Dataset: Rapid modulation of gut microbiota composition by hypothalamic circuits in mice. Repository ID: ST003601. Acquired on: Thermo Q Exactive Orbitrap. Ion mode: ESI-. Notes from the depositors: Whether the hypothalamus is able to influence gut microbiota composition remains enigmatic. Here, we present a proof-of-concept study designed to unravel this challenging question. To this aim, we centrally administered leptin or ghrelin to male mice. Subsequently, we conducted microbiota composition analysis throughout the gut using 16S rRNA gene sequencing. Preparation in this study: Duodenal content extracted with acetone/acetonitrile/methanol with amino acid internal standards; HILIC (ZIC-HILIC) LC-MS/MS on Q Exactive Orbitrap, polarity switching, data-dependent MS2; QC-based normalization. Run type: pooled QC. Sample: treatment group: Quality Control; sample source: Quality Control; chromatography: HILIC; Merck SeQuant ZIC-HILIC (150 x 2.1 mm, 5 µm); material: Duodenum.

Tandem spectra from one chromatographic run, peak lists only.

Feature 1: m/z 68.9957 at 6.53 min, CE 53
(62.3266,90) / (51.6259,100)

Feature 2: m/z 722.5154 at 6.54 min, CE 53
(722.5163,36) / (237.7527,10) / (222.8588,10) / (98.9680,10) / (91.9934,30) / (91.9878,21) / (80.9963,9) / (78.9594,100)

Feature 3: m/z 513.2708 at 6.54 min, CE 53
(513.2755,42) / (183.8825,10) / (166.1957,10) / (162.1499,9) / (158.0291,9) / (96.9448,8) / (93.1296,10) / (91.9891,47) / (80.9659,18) / (79.9578,100)

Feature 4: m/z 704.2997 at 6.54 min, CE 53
(514.2863,74) / (439.7073,13) / (168.9520,13) / (91.9946,29) / (91.9884,44) / (79.9578,100) / (72.9152,9) / (69.9282,10)

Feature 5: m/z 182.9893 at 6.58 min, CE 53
(112.9870,22) / (68.9959,100)

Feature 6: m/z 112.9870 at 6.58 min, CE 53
(112.9872,4) / (91.9910,12) / (68.9959,100)

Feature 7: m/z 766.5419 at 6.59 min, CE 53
(694.8856,11) / (690.3979,13) / (497.8162,10) / (443.6711,11) / (91.9918,15) / (78.9595,100) / (69.9212,13)

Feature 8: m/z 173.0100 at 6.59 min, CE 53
(119.1333,15) / (91.9925,100) / (59.4852,13) / (58.3564,14) / (54.7246,13)

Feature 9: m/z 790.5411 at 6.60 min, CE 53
(790.5459,37) / (357.8656,18) / (176.8117,15) / (91.9954,33) / (91.9890,80) / (78.9594,100)

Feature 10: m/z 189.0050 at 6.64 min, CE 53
(157.8915,20) / (91.9953,40) / (91.9889,100) / (59.0138,51)

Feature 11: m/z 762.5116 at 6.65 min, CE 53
(762.5111,45) / (283.8255,13) / (111.1283,13) / (91.9944,23) / (91.9885,35) / (78.9595,100)

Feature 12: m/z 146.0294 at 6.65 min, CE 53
(139.5710,36) / (134.3577,36) / (116.0284,43) / (91.9938,97) / (91.9879,100) / (73.5478,44) / (72.5764,45) / (65.2989,33) / (50.4874,33)
